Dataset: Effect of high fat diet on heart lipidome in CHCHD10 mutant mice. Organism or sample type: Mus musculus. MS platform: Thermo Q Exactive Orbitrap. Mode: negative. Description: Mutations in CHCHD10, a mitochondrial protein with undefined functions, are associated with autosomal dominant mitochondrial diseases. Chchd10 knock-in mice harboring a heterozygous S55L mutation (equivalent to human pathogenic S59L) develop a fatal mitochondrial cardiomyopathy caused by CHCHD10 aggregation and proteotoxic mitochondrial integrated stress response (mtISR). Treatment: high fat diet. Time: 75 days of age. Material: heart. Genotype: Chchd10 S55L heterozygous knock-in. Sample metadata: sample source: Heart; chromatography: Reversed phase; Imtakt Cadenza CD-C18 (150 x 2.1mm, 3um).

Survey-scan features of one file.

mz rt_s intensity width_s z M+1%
687.0520 108 4.4e5 7 1 21
665.0699 109 1.8e6 8 1 22
606.0752 110 6.1e6 6 1 21
558.0650 110 2.0e6 6 1 16
565.0484 110 1.4e6 6 1 16
485.1022 110 1.3e6 5 1 19
333.0596 110 1.2e6 5 1 10
695.0853 110 1.1e6 4 - -
586.0966 110 9.5e5 5 1 18
784.1513 110 5.4e5 6 1 28
540.0544 110 4.7e5 6 1 14
347.0401 111 1.6e7 7 1 10
346.0561 111 8.4e6 9 1 11
245.0433 111 3.5e6 5 1 6
694.1032 111 1.4e6 4 - -
362.0512 111 9.2e5 7 1 11
323.0289 111 6.2e5 7 - -
336.0165 111 5.1e5 6 - -
300.0400 112 8.3e5 6 - -
309.1130 112 6.1e5 7 - -
369.0220 114 1.2e6 9 1 11
302.1014 114 8.1e5 7 1 10
242.0803 114 7.8e5 9 - -
414.0438 114 5.2e5 7 1 11
384.9962 115 1.3e6 12 1 11
328.0589 115 7.0e5 8 1 11
228.0517 116 9.7e5 7 1 10
344.0328 116 7.6e5 9 1 12
213.0495 116 7.4e5 7 - -
292.0589 117 1.5e6 6 1 7
298.1141 117 5.7e5 6 - -
265.0479 117 4.5e5 5 - -
286.9782 118 7.5e6 7 1 4
271.0043 118 6.4e6 6 1 4
306.0769 118 3.1e6 16 1 11
215.0330 118 1.6e6 7 1 7
277.0590 118 1.1e6 7 1 6
259.9823 118 9.1e5 6 - -
308.0328 118 8.5e5 7 - -
293.0427 118 7.2e5 7 1 11
275.9563 118 7.1e5 6 - -
207.9688 118 6.9e5 8 - -
357.0894 118 6.7e5 12 1 37
507.9076 118 5.3e5 6 - -
418.0009 118 5.0e5 6 - -
494.0372 118 4.8e5 7 1 17
580.9723 118 4.5e5 5 - -
347.1131 118 4.4e5 6 - -
258.0751 118 4.4e5 6 - -
249.0222 119 2.0e6 7 - -
381.0667 119 1.3e6 6 1 8
472.0548 119 1.2e6 8 1 10
392.0887 119 1.2e6 7 1 12
293.0332 119 1.1e6 7 1 7
293.0495 119 1.0e6 6 1 15
433.9748 119 9.3e5 6 - -
309.0168 119 8.0e5 7 - -
430.0442 119 6.9e5 7 1 13
510.0109 119 6.9e5 8 1 14
303.0504 119 6.7e5 7 1 9
596.9463 119 6.2e5 6 1 12
449.9492 119 6.2e5 7 - -
471.0707 119 6.2e5 8 - -
385.1480 119 6.0e5 6 - -
330.9987 119 5.7e5 7 - -
431.0914 119 5.4e5 8 - -
335.0612 119 5.4e5 8 - -
214.0238 119 5.1e5 8 - -
336.0915 119 5.1e5 6 - -
558.9896 119 4.7e5 6 - -
267.0737 121 1.2e7 9 1 12
380.0825 121 6.6e6 6 1 14
357.0554 121 5.1e6 6 1 12
302.0664 121 3.9e6 8 1 10
368.0770 121 3.9e6 6 1 14
391.1045 121 1.9e6 7 1 12
312.0953 122 4.6e6 8 1 13
279.0391 122 2.1e6 8 1 8
243.0623 122 1.4e6 9 1 13
266.0897 122 6.9e5 8 1 14
316.0345 122 4.2e5 6 1 11
305.0128 123 2.1e6 6 1 10
226.9966 123 1.7e6 9 1 6
287.0022 123 7.7e5 7 1 12
289.0680 123 4.9e5 9 - -
298.0240 123 4.3e5 7 - -
356.1215 124 2.6e6 6 1 12
333.0943 124 1.3e6 6 - -
281.0516 124 1.1e6 5 1 10
269.0881 124 4.6e5 11 - -
263.0411 125 8.1e5 9 1 11
218.1035 126 1.0e6 8 1 10
277.0738 126 1.0e6 7 1 12
364.1073 126 5.0e5 6 1 14
217.0121 128 5.2e5 7 1 7
269.0438 131 4.3e5 10 1 11
420.2512 197 1.3e6 10 1 24
437.2412 197 9.3e5 8 1 22
374.2454 198 1.9e6 10 1 22
297.1535 235 5.6e5 17 1 16
265.1484 237 5.2e5 9 1 13
619.2901 267 2.2e6 9 1 31
311.1693 271 1.7e6 21 1 19
612.3318 301 2.8e6 9 1 35
325.1845 311 2.1e6 22 1 19
524.2786 314 5.0e6 7 1 30
588.3313 314 3.7e6 8 1 32
564.3310 321 7.2e6 7 1 29
632.3186 321 5.6e5 7 1 31
500.2788 325 2.9e6 8 1 29
552.2739 327 9.0e5 8 1 35
564.3312 333 5.3e6 7 1 30
476.2786 333 1.3e6 8 1 26
632.3189 333 4.8e5 8 1 31
339.2001 339 2.1e6 13 1 21
476.2788 344 1.0e6 7 - -
509.2889 345 6.2e5 7 1 32
483.2736 347 9.0e5 6 1 25
540.3315 356 1.6e6 9 1 29
634.3342 365 4.2e5 7 1 32
566.3464 367 4.0e6 8 1 31
540.3306 370 2.7e7 8 1 28
608.3182 370 2.4e6 8 1 28
557.3206 370 1.4e6 8 1 27
480.3094 370 1.2e6 8 1 22
1035.6636 370 7.5e5 7 1 56
530.3018 370 6.4e5 8 1 25
592.3028 370 6.0e5 8 - -
676.3056 370 5.6e5 8 1 32
573.3900 377 3.1e7 8 1 29
485.3376 377 4.6e6 7 1 26
641.3776 377 2.3e6 9 1 33
590.3802 377 1.3e6 9 1 28
513.3686 377 9.8e5 8 1 37
1101.7817 377 7.9e5 6 1 53
563.3615 377 6.8e5 8 1 29
709.3652 377 6.0e5 9 1 35
625.3618 377 5.2e5 9 1 34
572.3840 378 1.9e6 8 - -
566.3462 379 4.2e6 9 1 31
478.2937 379 5.1e5 8 1 31
452.2783 383 3.7e6 8 1 24
485.3375 390 3.7e7 8 1 25
553.3251 390 2.8e6 9 1 26
971.6829 390 1.6e6 6 1 50
570.3157 390 1.3e6 9 1 24
993.6647 390 8.6e5 7 1 57
621.3126 390 8.2e5 9 1 27
615.2954 390 4.4e5 8 1 21
484.3315 391 2.4e6 7 - -
583.3154 391 5.1e5 9 1 26
478.2938 392 4.8e6 8 1 25
599.3203 396 8.6e6 8 1 30
524.3356 396 8.0e5 7 1 30
667.3081 397 5.4e5 9 1 33
698.2871 401 1.1e6 8 1 35
524.2997 401 7.7e5 10 1 27
621.3354 407 4.8e5 10 1 42
436.2838 414 2.4e6 9 1 25
462.2998 424 9.8e5 10 1 27
568.3628 430 1.4e6 9 1 31
568.3616 448 4.8e7 9 1 31
636.3491 448 3.6e6 10 1 33
1091.7250 448 2.0e6 7 1 58
585.3517 448 2.0e6 12 1 32
508.3402 448 1.7e6 9 1 28
558.3329 448 1.1e6 10 1 28
704.3367 448 9.5e5 12 1 35
1159.7122 448 7.9e5 8 1 60
620.3337 448 7.1e5 12 - -
480.3093 449 9.6e5 7 1 23
485.0689 456 1.1e6 10 1 25
557.1084 457 5.6e5 8 1 32
620.1043 457 5.1e5 7 1 35
480.3094 467 2.1e7 8 1 26
548.2969 467 2.2e6 10 1 27
565.2875 467 9.2e5 10 1 25
616.2845 467 7.4e5 10 1 26
961.6266 467 7.2e5 7 1 56
983.6083 467 5.3e5 8 1 55
464.3151 509 1.8e6 10 1 26
842.0992 536 4.5e5 9 1 44
465.3045 557 4.3e6 10 1 30
550.2826 557 4.8e5 10 1 35
533.2921 557 4.5e5 10 1 31
769.5039 738 9.7e5 11 1 49
830.4996 755 5.9e5 13 1 56
819.5200 784 4.3e5 11 1 51
898.5619 820 8.5e5 12 1 58
881.5200 829 9.6e5 11 1 66
771.5188 842 2.7e6 12 1 46
806.4983 848 5.3e5 14 1 50
745.5503 850 1.6e6 13 1 44
1010.5350 854 7.8e5 14 1 50
874.5602 855 2.1e7 13 1 54
942.5475 855 2.6e6 14 1 55
891.5502 855 1.5e6 14 1 55
864.5321 855 6.1e5 14 1 59
959.5368 855 5.4e5 14 1 50
832.5135 856 9.8e5 13 1 58
857.5186 864 8.4e6 13 1 51
925.5062 864 8.2e5 13 1 52
824.5450 864 4.5e5 22 1 49
810.5082 868 5.4e5 12 1 52
883.5342 874 9.2e6 13 1 54
951.5218 874 9.5e5 13 1 55
760.4924 875 1.0e6 12 1 50
774.5294 877 6.5e5 13 1 48
833.5189 889 3.1e6 12 1 52
801.5473 890 5.2e5 31 - -
840.5317 894 5.1e5 13 1 51
850.5602 895 1.6e7 13 1 51
918.5474 895 2.0e6 13 1 55
867.5500 895 1.2e6 13 1 43
986.5347 895 5.4e5 14 1 56
935.5371 895 4.3e5 13 1 46
808.5134 896 7.7e5 14 1 43
859.5337 897 4.1e6 13 1 51
876.5755 901 1.2e6 13 1 52
800.5448 903 9.5e5 28 - -
786.5078 905 1.3e7 13 1 50
854.4953 905 1.5e6 13 1 53
824.5449 905 8.4e5 14 1 51
922.4831 906 4.6e5 14 1 65
871.4852 907 6.1e5 13 1 49
790.5022 908 6.7e5 15 1 57
733.5502 910 1.5e6 14 1 41
736.4922 915 1.1e6 12 1 45
843.5499 922 1.3e6 15 1 52
826.5604 923 2.6e7 12 1 54
894.5476 923 2.6e6 15 1 55
962.5349 923 6.3e5 16 1 56
816.5320 923 6.2e5 14 1 58
911.5370 923 4.6e5 15 1 63
859.5337 924 9.8e5 13 1 55
813.4905 930 8.2e5 12 1 49
745.5025 931 8.7e6 12 1 44
763.5607 934 1.1e6 12 1 40
885.5505 935 8.0e5 12 1 56
1195.7316 935 6.2e5 12 1 59
871.5341 937 1.3e6 13 1 54
771.5179 939 9.2e5 15 1 52
1179.7367 943 3.1e6 13 1 65
712.4924 943 5.3e5 13 1 48
931.4944 943 4.2e5 15 2 106
762.5076 944 6.3e6 12 1 48
830.4963 944 7.4e5 13 1 54
753.5415 946 1.4e7 14 1 43
775.5217 946 1.1e6 13 1 48
752.5355 947 8.7e5 13 - -
843.5101 947 5.4e5 13 - -
838.5216 947 4.7e5 13 1 41
800.5448 950 7.0e5 12 1 48
773.5335 951 2.7e6 13 1 47
788.5200 951 1.1e6 11 1 58
986.5346 956 6.4e5 23 1 47
935.5342 957 4.7e5 24 1 55
918.5474 958 4.7e6 18 1 51
867.5497 958 2.3e6 18 1 53
1205.7516 958 6.7e5 13 1 76
980.5168 958 4.7e5 17 1 68
850.5600 961 1.2e8 12 1 53
840.5317 961 1.8e6 15 1 45
790.5366 961 1.1e6 13 1 47
1546.1062 964 7.5e5 13 1 91
740.5460 965 2.4e7 13 1 43
739.5402 965 1.5e6 10 - -
808.5336 966 7.1e5 13 1 41
876.5754 970 8.1e6 13 1 57
909.5496 971 1.1e7 12 1 53
738.5078 971 6.6e6 12 1 44
944.5626 971 6.4e5 13 1 61
806.4954 971 5.9e5 12 1 38
977.5381 972 4.8e5 10 1 74
770.5127 976 5.4e6 12 1 51
838.5001 976 4.9e5 9 1 53
750.5284 980 2.9e6 12 1 43
883.5400 980 7.0e5 9 1 45
815.5533 982 3.1e6 12 1 46
764.5554 983 2.0e6 10 1 45
737.5371 983 1.1e6 10 1 43
747.6200 983 4.2e5 8 - -
687.5399 984 1.3e6 12 1 42
1450.1319 984 9.1e5 8 1 89
747.5657 985 4.8e7 13 1 45
924.4974 986 4.8e5 9 1 52
1537.0944 987 2.1e6 8 1 99
919.5060 987 4.8e5 8 1 60
834.5288 988 1.2e8 12 1 53
856.5102 988 3.6e6 9 1 53
918.4797 990 4.5e5 9 - -
1572.1666 991 4.4e5 7 1 110
782.6376 993 1.3e7 11 1 48
776.5446 993 3.0e6 15 1 49
744.4974 993 6.1e5 10 - -
843.5488 994 1.2e6 15 1 58
781.6308 994 5.3e5 13 - -
894.5470 995 2.6e6 9 1 48
766.5383 995 1.1e6 10 1 69
826.5603 997 1.2e8 10 1 51
816.5314 997 1.2e6 9 1 49
848.5426 997 7.3e5 13 1 50
723.4963 998 6.8e5 10 - -
1015.5096 1000 4.7e5 11 - -
885.5494 1002 3.0e8 13 1 53
773.5811 1002 5.6e6 13 1 41
221.3899 1002 9.1e5 13 - -
852.5756 1003 3.0e7 14 1 53
953.5362 1003 3.0e6 15 1 57
1544.0680 1005 7.1e5 9 1 108
762.5075 1007 9.0e7 11 1 49
911.5649 1007 4.8e6 11 1 61
1526.0209 1007 1.1e6 9 1 88
1570.0826 1007 7.0e5 11 1 83
920.5651 1007 5.2e5 15 1 73
830.4958 1008 1.7e6 10 1 45
1552.0361 1010 1.2e6 7 1 99
788.5234 1013 8.5e7 10 1 49
856.5108 1013 1.9e6 9 1 57
746.5129 1013 1.7e6 10 - -
1578.0519 1013 7.9e5 7 1 127
1520.0685 1014 8.7e5 8 1 114
876.5750 1014 7.2e5 11 1 52
1546.0837 1015 2.3e6 8 1 105
819.5508 1016 1.7e6 18 1 53
585.3282 1016 4.4e5 13 1 33
802.5603 1017 1.6e8 13 1 49
834.5652 1017 1.8e7 10 1 54
1560.1209 1017 3.4e6 8 1 101
870.5474 1017 2.7e6 14 1 56
742.5385 1017 1.7e6 11 1 49
1592.1260 1017 7.0e5 8 1 89
200.6423 1017 5.1e5 10 - -
792.5319 1018 1.5e6 14 1 57
721.5028 1018 9.5e5 11 1 35
720.4975 1018 4.8e5 11 - -
772.5287 1018 4.5e5 9 - -
699.4967 1019 5.2e5 9 - -
1568.0879 1021 7.9e5 9 1 90
747.5721 1021 4.2e5 14 1 65
861.5493 1022 3.4e7 11 1 51
768.5531 1022 6.6e5 11 1 62
810.5288 1023 2.6e7 14 1 50
1586.1361 1023 1.5e6 11 1 102
929.5360 1023 5.4e5 15 1 56
828.5759 1024 8.0e7 11 1 51
747.5181 1024 5.3e7 11 1 43
860.5804 1024 1.8e6 13 - -
1505.0775 1024 9.5e5 10 1 85
1531.0928 1024 6.6e5 10 1 115
1365.9744 1024 5.6e5 471 - -
1594.1119 1024 4.8e5 16 1 113
836.5431 1025 7.5e6 14 1 52
865.5794 1025 7.1e5 10 1 35
1265.9809 1025 4.3e5 94 - -
845.5661 1026 1.0e6 14 - -
818.5474 1026 8.5e5 12 - -
815.5055 1026 6.6e5 16 1 47
896.5633 1029 2.0e6 13 1 56
814.5391 1029 1.4e6 13 1 49
824.5444 1029 9.6e5 15 1 49
846.5696 1030 5.9e5 14 1 27
797.5341 1033 1.6e6 9 1 47
749.5808 1034 3.0e6 10 1 46
878.5916 1036 1.4e6 22 1 53
722.5132 1036 5.0e5 10 1 38
738.5081 1037 4.7e7 9 1 46
806.4954 1037 2.0e6 10 1 48
818.5345 1037 1.3e6 13 1 58
836.5805 1038 1.0e7 12 1 51
1478.0210 1038 4.6e5 8 1 106
920.5639 1039 4.9e5 14 1 64
786.5288 1040 1.3e7 13 1 50
862.5964 1040 2.0e6 12 1 60
852.5757 1041 1.6e7 13 1 50
1504.0371 1041 8.9e5 8 1 107
1530.0511 1042 1.4e6 9 1 102
1572.1000 1042 4.4e5 10 1 121
764.5234 1044 9.0e7 10 1 49
832.5110 1044 2.6e6 13 1 49
911.5652 1045 2.3e6 12 1 56
1548.0980 1045 5.5e5 13 1 99
1517.1290 1045 5.4e5 9 1 92
797.6041 1046 1.7e7 10 1 45
796.5978 1046 1.1e6 10 - -
848.5441 1046 4.7e5 13 1 55
761.5818 1047 2.7e6 9 1 45
865.5914 1047 6.6e5 12 - -
887.5651 1048 4.8e7 10 1 52
790.5366 1048 3.9e6 15 1 46
810.5651 1049 1.5e7 10 1 50
1223.7624 1049 1.1e6 10 1 69
955.5528 1049 9.5e5 12 1 60
878.5525 1049 6.1e5 9 1 55
840.5759 1054 3.6e6 10 1 50
1207.7679 1055 6.1e6 9 1 66
782.4953 1055 1.1e6 8 1 54
866.5935 1055 4.5e5 21 1 56
714.5079 1056 3.1e7 10 1 43
899.5650 1056 1.1e6 10 1 51
